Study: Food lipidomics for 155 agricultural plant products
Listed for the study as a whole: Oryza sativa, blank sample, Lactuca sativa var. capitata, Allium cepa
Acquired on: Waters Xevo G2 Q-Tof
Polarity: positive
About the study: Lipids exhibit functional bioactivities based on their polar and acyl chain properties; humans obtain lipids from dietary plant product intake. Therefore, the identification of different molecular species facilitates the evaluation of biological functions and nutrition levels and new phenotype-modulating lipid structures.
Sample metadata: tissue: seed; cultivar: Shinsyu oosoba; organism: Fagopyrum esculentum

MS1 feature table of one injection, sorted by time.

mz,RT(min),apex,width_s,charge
127.0762,3.82,8.7e2,14,-
615.4985,3.85,1.4e3,6,-
832.5653,3.85,1.4e3,9,-
371.3231,3.85,1.3e3,19,-
449.3428,3.85,8.8e2,12,-
704.5327,3.85,8.4e2,14,-
171.1069,3.85,6.2e2,17,-
195.1264,3.85,6.2e2,8,-
225.1134,3.85,5.9e2,8,-
738.5318,3.88,1.2e3,10,-
271.1527,3.88,9.0e2,15,-
255.1225,3.88,6.6e2,15,-
102.0920,3.88,6.6e2,16,-
139.0471,3.88,6.4e2,19,-
130.1612,3.88,6.2e2,25,-
211.1341,3.91,1.5e3,61,-
703.5128,3.91,1.2e3,5,-
139.0762,3.91,7.9e2,12,-
241.1432,3.91,6.4e2,54,-
449.3538,3.93,1.8e3,12,-
785.4781,3.93,1.1e3,10,-
199.1002,3.93,6.3e2,16,-
591.4928,3.97,1.7e3,8,-
719.5473,3.97,9.0e2,10,-
338.3399,3.97,6.6e2,20,-
179.1068,3.97,6.4e2,36,-
228.1963,3.99,1.8e3,33,-
251.1896,3.99,1.0e3,17,-
253.1437,3.99,9.0e2,14,-
255.1592,3.99,9.0e2,28,-
239.1241,3.99,7.7e2,14,-
318.1913,3.99,7.0e2,18,-
559.4889,4.01,6.1e2,4,-
783.7181,4.04,1.1e3,7,-
746.5702,4.04,8.9e2,10,-
714.5033,4.08,8.6e2,10,-
544.4540,4.11,1.2e3,14,-
575.5113,4.11,9.9e2,14,-
195.1364,4.11,7.2e2,22,-
113.0609,4.11,7.2e2,30,-
543.4521,4.13,1.2e3,23,-
183.1047,4.13,1.0e3,15,-
633.5135,4.16,1.1e3,8,-
229.1387,4.16,8.1e2,21,-
227.1320,4.19,1.4e3,12,-
444.3988,4.19,1.2e3,28,-
260.1521,4.19,1.1e3,38,-
690.4986,4.19,6.6e2,8,-
227.1989,4.19,6.2e2,29,-
167.1050,4.22,8.6e2,17,-
794.5752,4.25,8.8e2,9,-
813.5791,4.25,6.8e2,8,-
119.0883,4.25,6.1e2,50,-
626.5344,4.27,1.4e3,6,-
892.4828,4.31,7.3e2,9,-
790.5885,4.31,7.0e2,13,-
213.1485,4.35,8.4e2,26,-
399.3461,4.38,7.7e2,11,-
169.1220,4.40,6.9e2,13,-
149.0230,4.44,1.7e3,17,-
730.5265,4.44,9.9e2,11,-
171.1008,4.44,7.7e2,19,-
243.1258,4.44,7.1e2,11,-
137.0942,4.47,6.2e2,8,-
814.6270,4.51,8.7e2,8,-
427.3907,4.51,7.4e2,18,-
199.1324,4.56,6.5e2,17,-
846.6551,4.60,1.1e3,10,-
740.5331,4.60,9.6e2,7,-
892.5008,4.60,7.1e2,9,-
209.1182,4.60,6.0e2,23,-
908.5269,4.63,8.0e2,7,-
565.5389,4.68,1.7e3,9,-
251.1850,4.68,1.7e3,47,-
569.4710,4.68,8.4e2,12,-
815.6186,4.68,7.8e2,6,-
209.1150,4.68,6.0e2,8,-
255.1570,4.71,1.0e3,5,-
123.0811,4.71,9.2e2,75,-
325.3485,4.74,1.5e3,6,-
129.1012,4.74,1.1e3,26,-
195.1279,4.74,7.4e2,16,-
646.5323,4.75,1.5e3,6,-
257.1435,4.75,9.4e2,6,-
253.1463,4.75,8.5e2,19,-
171.1077,4.75,6.2e2,4,-
814.5986,4.75,6.1e2,6,-
420.3205,4.77,1.6e3,16,-
239.1243,4.77,1.0e3,9,-
229.1450,4.77,8.8e2,12,-
674.5540,4.77,7.3e2,6,-
245.1417,4.77,7.1e2,11,-
808.5980,4.78,1.1e3,8,-
541.5317,4.78,9.9e2,4,-
673.5453,4.78,9.2e2,10,-
155.1048,4.78,8.9e2,7,-
119.0905,4.78,7.5e2,9,-
213.1516,4.78,6.2e2,19,-
211.0939,4.78,6.1e2,12,-
205.0853,4.80,9.9e2,32,-
615.4879,4.80,8.0e2,7,-
262.1677,4.80,6.8e2,16,-
271.1505,4.80,6.6e2,13,-
193.1465,4.81,8.2e2,8,-
213.1159,4.81,7.0e2,21,-
288.1839,4.81,6.6e2,7,-
187.0948,4.81,6.3e2,14,-
420.3076,4.81,6.2e2,12,-
449.3382,4.81,6.0e2,23,-
260.1510,4.83,1.3e3,15,-
139.0493,4.83,7.8e2,29,-
151.0991,4.83,7.4e2,24,-
244.1577,4.83,6.8e2,6,-
597.6044,4.83,6.4e2,4,-
596.5901,4.84,1.2e3,6,-
185.1175,4.84,1.1e3,23,-
764.6171,4.84,8.4e2,6,-
156.1096,4.84,8.2e2,7,-
239.1304,4.84,6.4e2,6,-
428.3847,4.84,6.2e2,11,-
255.1605,4.84,6.1e2,6,-
269.2458,4.84,6.1e2,23,-
183.1011,4.86,1.7e3,33,-
241.1430,4.86,1.1e3,6,-
783.5949,4.86,6.8e2,7,-
338.3396,4.86,6.4e2,7,-
167.1069,4.87,1.2e3,10,-
229.1409,4.87,8.7e2,13,-
225.1143,4.87,7.5e2,9,-
221.1135,4.87,6.7e2,7,-
125.0991,4.87,6.5e2,7,-
157.0861,4.89,1.1e3,28,-
201.1098,4.89,8.9e2,4,-
243.1214,4.89,8.0e2,10,-
274.1592,4.89,6.2e2,10,-
716.5123,4.89,6.2e2,6,1
267.1509,4.90,1.7e3,6,-
227.1316,4.90,1.5e3,7,-
626.5771,4.90,1.1e3,6,-
205.0869,4.90,1.0e3,17,-
583.5133,4.90,8.8e2,4,-
562.5229,4.92,1.3e3,5,-
199.1666,4.92,6.9e2,12,-
288.1737,4.92,6.1e2,11,-
629.4529,4.93,1.1e3,7,-
213.1129,4.93,1.0e3,15,-
590.5548,4.93,7.0e2,9,-
614.4860,4.95,1.0e3,8,-
629.4613,4.95,9.6e2,9,-
260.1479,4.95,7.6e2,25,-
141.0917,4.95,6.3e2,43,-
251.1860,4.98,1.2e3,11,-
746.5661,5.00,7.9e2,9,-
427.3791,5.03,1.3e3,15,-
155.1073,5.03,1.1e3,45,-
195.1283,5.03,8.7e2,11,-
782.5638,5.03,7.6e2,13,-
690.5556,5.05,6.5e2,11,-
705.5801,5.07,1.6e3,11,-
750.6117,5.07,1.6e3,9,-
697.4531,5.07,6.2e2,8,-
725.3861,5.07,6.0e2,6,-
676.5972,5.09,1.4e3,11,-
760.6034,5.09,1.3e3,13,-
674.5390,5.09,1.2e3,4,-
772.5704,5.09,1.1e3,6,-
139.0465,5.09,9.1e2,4,-
181.0858,5.09,7.9e2,7,-
288.1795,5.09,7.9e2,13,-
758.5742,5.09,7.7e2,7,-
137.0972,5.09,6.3e2,13,-
201.1129,5.11,7.6e2,20,-
887.5572,5.11,7.1e2,4,-
227.1277,5.12,1.8e3,44,-
791.6281,5.12,1.5e3,5,-
269.2472,5.12,8.8e2,5,-
229.1069,5.12,6.2e2,14,-
229.1409,5.13,1.1e3,6,-
716.5138,5.13,7.8e2,9,-
165.0881,5.13,6.4e2,4,-
119.0883,5.14,8.3e2,10,-
227.1253,5.15,1.6e3,6,-
114.0905,5.15,1.0e3,3,-
798.6349,5.16,1.3e3,3,-
183.1023,5.16,1.3e3,14,-
193.1465,5.16,7.7e2,3,-
103.1099,5.16,6.7e2,6,-
211.1328,5.17,1.3e3,17,-
592.5859,5.17,8.8e2,4,-
103.1125,5.17,7.5e2,16,-
623.5393,5.17,6.8e2,4,-
714.4962,5.17,6.0e2,5,-
589.4780,5.17,1.3e3,4,-
213.1088,5.17,9.3e2,2,-
181.1238,5.17,6.7e2,3,-
171.1494,5.17,1.3e3,42,-
153.0910,5.17,8.1e2,3,-
209.1148,5.17,8.0e2,5,-
139.0500,5.17,7.3e2,13,-
187.0974,5.17,6.9e2,4,-
190.9473,5.18,9.1e2,4,-
399.3461,5.18,8.7e2,55,-
760.5773,5.18,7.5e2,10,-
605.4479,5.18,6.8e2,2,-
171.1032,5.18,6.4e2,18,-
293.1767,5.18,6.4e2,11,-
413.2675,5.18,6.2e2,6,-
830.6681,5.19,1.1e3,5,-
211.1299,5.19,1.1e3,8,-
244.1534,5.19,7.3e2,4,-
267.1399,5.20,7.1e2,5,-
153.0872,5.21,7.6e2,7,-
185.1144,5.21,6.0e2,23,-
716.5187,5.24,1.3e3,5,-
211.1338,5.24,1.2e3,14,-
213.1110,5.24,7.3e2,20,-
144.9827,5.24,6.1e2,16,-
337.2714,5.26,1.5e3,13,-
726.6223,5.26,1.4e3,10,-
253.1416,5.26,7.8e2,8,-
568.5741,5.26,6.4e2,6,-
182.1891,5.26,6.1e2,13,-
653.5744,5.28,1.1e3,9,-
680.5703,5.28,9.5e2,15,-
371.3117,5.28,6.5e2,12,-
309.2248,5.30,6.0e2,14,-
598.5417,5.33,1.1e3,10,-
195.1229,5.33,9.8e2,6,-
753.6342,5.33,7.0e2,8,-
637.4525,5.37,1.7e3,11,-
229.1425,5.37,1.0e3,10,-
727.4172,5.37,7.8e2,10,-
716.5275,5.44,1.4e3,9,-
637.4066,5.44,1.1e3,8,-
692.5782,5.44,1.1e3,11,-
710.5904,5.44,8.0e2,10,-
868.6827,5.47,7.7e2,5,-
449.3420,5.47,6.0e2,12,-
625.5462,5.49,1.4e3,17,-
183.0990,5.49,1.3e3,9,-
199.1697,5.50,7.4e2,24,-
225.1458,5.50,6.3e2,16,-
276.1429,5.51,7.3e2,4,-
227.2009,5.51,6.3e2,21,-
785.5692,5.52,9.3e2,3,-
260.1468,5.52,8.5e2,15,-
193.1448,5.52,8.4e2,22,-
288.1809,5.52,6.7e2,10,-
420.3163,5.52,1.4e3,26,-
129.1008,5.52,1.2e3,26,-
167.1075,5.52,9.5e2,14,-
788.6365,5.52,8.8e2,7,1
371.3179,5.53,1.1e3,18,-
922.7558,5.53,1.0e3,3,-
143.1183,5.53,8.8e2,1,-
667.5258,5.53,8.4e2,3,-
205.0820,5.53,6.2e2,4,-
187.0972,5.53,6.2e2,12,-
244.1535,5.53,6.1e2,8,-
845.6522,5.53,1.7e3,3,-
139.0750,5.53,1.0e3,6,-
197.1198,5.53,9.1e2,7,-
109.0670,5.53,7.6e2,3,-
829.6524,5.53,6.3e2,4,-
274.1677,5.53,6.3e2,14,-
267.1493,5.54,1.0e3,7,-
786.6032,5.55,1.8e3,27,-
678.6022,5.55,6.3e2,4,-
591.4952,5.56,1.8e3,7,-
103.1090,5.56,9.8e2,12,-
569.5092,5.56,8.3e2,4,-
157.0859,5.56,7.0e2,12,-
205.0869,5.56,6.7e2,18,-
728.6323,5.57,1.3e3,10,1
1186.0240,5.57,1.1e3,4,-
684.6017,5.57,9.7e2,6,-
195.1243,5.57,9.1e2,21,-
828.6552,5.57,8.0e2,7,-
657.6271,5.59,1.4e3,6,-
601.5307,5.59,1.2e3,4,-
1187.0022,5.59,1.1e3,4,-
1002.8257,5.59,1.0e3,5,-
684.2035,5.59,7.8e2,7,-
211.1330,5.60,1.2e3,26,-
128.1094,5.60,1.1e3,6,-
253.1417,5.60,8.1e2,4,-
183.1020,5.61,1.4e3,22,-
201.1130,5.61,7.4e2,13,-
153.0914,5.61,6.5e2,34,-
1196.0496,5.61,6.3e2,5,-
229.1458,5.63,9.2e2,12,-
683.5974,5.63,8.5e2,9,-
185.0801,5.63,8.4e2,16,-
444.4049,5.63,7.8e2,12,-
171.1509,5.66,1.0e3,13,-
696.6019,5.66,6.9e2,15,-
197.1226,5.66,6.3e2,9,-
111.0920,5.66,6.1e2,11,-
755.6772,5.69,1.4e3,8,-
642.5758,5.69,9.2e2,12,-
712.5984,5.69,6.4e2,11,-
716.5164,5.71,1.8e3,27,-
714.4986,5.71,1.2e3,14,-
727.4335,5.71,8.4e2,8,-
754.6538,5.75,1.5e3,10,-
720.6049,5.75,1.5e3,11,-
420.3229,5.75,1.3e3,8,-
701.4859,5.75,9.2e2,10,-
714.5187,5.75,7.2e2,15,-
721.6093,5.77,1.4e3,5,-
181.1216,5.77,6.2e2,17,-
209.1178,5.79,7.5e2,38,-
262.1647,5.79,6.5e2,17,-
399.3470,5.82,9.0e2,29,-
190.9585,5.84,1.6e3,25,-
859.6481,5.84,1.3e3,4,1
237.1674,5.84,8.2e2,6,-
171.1049,5.84,7.4e2,16,-
859.6309,5.85,1.4e3,9,-
129.1025,5.85,1.1e3,18,-
626.5727,5.85,8.7e2,16,-
685.5142,5.87,1.7e3,7,1
692.6145,5.87,1.5e3,7,-
420.3165,5.89,1.3e3,30,-
904.7536,5.89,7.6e2,7,-
255.1574,5.89,6.8e2,6,-
171.0986,5.89,6.4e2,11,-
688.6468,5.89,6.0e2,6,-
978.7550,5.90,1.3e3,7,1
718.5333,5.90,1.3e3,12,-
930.7620,5.90,9.4e2,3,-
141.0887,5.90,8.6e2,11,-
253.1461,5.90,7.8e2,14,-
449.3366,5.90,6.1e2,22,-
413.2684,5.90,6.0e2,10,-
211.1297,5.92,1.3e3,5,-
720.5882,5.92,1.3e3,7,-
784.5769,5.92,1.1e3,16,-
928.7529,5.92,8.4e2,5,-
205.0914,5.92,8.3e2,5,-
1000.7332,5.92,7.5e2,8,1
228.1934,5.93,1.7e3,4,-
137.0946,5.93,8.7e2,5,-
255.1933,5.93,6.2e2,5,-
229.1416,5.95,8.9e2,5,-
950.8031,5.95,1.2e3,6,1
260.1497,5.95,6.0e2,4,-
950.7854,5.96,1.3e3,7,1
895.7110,5.96,9.2e2,3,-
293.1753,5.96,6.7e2,7,-
1035.7979,5.97,9.8e2,2,-
269.1756,5.97,6.4e2,5,-
197.1217,5.97,6.1e2,3,-
151.0968,5.98,1.2e3,22,-
1006.8035,5.98,1.0e3,4,-
716.5141,5.98,1.4e3,5,-
889.5706,5.98,1.4e3,5,-
738.5613,5.98,1.2e3,4,-
803.6336,5.98,6.0e2,2,-
183.1011,5.99,1.4e3,21,-
1042.7310,5.99,6.6e2,5,-
213.1471,5.99,6.5e2,2,-
253.1442,5.99,6.4e2,15,-
246.1692,5.99,6.1e2,2,-
844.6779,6.00,1.4e3,2,-
171.1486,6.00,1.2e3,17,-
157.0853,6.00,9.8e2,12,-
185.1147,6.00,9.6e2,9,-
338.3388,6.00,5.9e2,16,-
903.5687,6.00,1.3e3,5,-
311.1820,6.00,7.1e2,2,-
420.3237,6.01,1.3e3,4,-
652.5858,6.01,9.9e2,5,-
201.1106,6.01,8.4e2,4,-
659.5277,6.01,7.4e2,4,-
902.7440,6.01,7.1e2,6,-
828.6570,6.01,6.8e2,2,-
237.1818,6.01,6.3e2,2,-
243.1249,6.01,6.1e2,1,-
111.0910,6.01,6.0e2,2,-
169.0878,6.01,1.7e3,2,-
371.3131,6.01,8.4e2,6,-
803.6202,6.01,7.6e2,2,-
802.6137,6.01,6.5e2,2,-
179.1079,6.01,6.1e2,9,-
904.5653,6.02,1.1e3,4,1
903.7434,6.02,8.0e2,4,-
269.1707,6.02,7.4e2,1,-
905.7492,6.02,7.2e2,6,-
409.3947,6.02,6.7e2,4,-
719.5414,6.02,6.3e2,8,-
830.6729,6.02,1.1e3,3,-
903.5438,6.02,1.0e3,2,-
428.3799,6.02,8.1e2,11,-
171.1017,6.02,8.0e2,8,-
115.0752,6.02,7.6e2,3,-
245.1369,6.02,7.1e2,4,-
211.1333,6.03,1.7e3,5,-
185.1194,6.03,6.2e2,2,-
740.6409,6.03,6.2e2,3,-
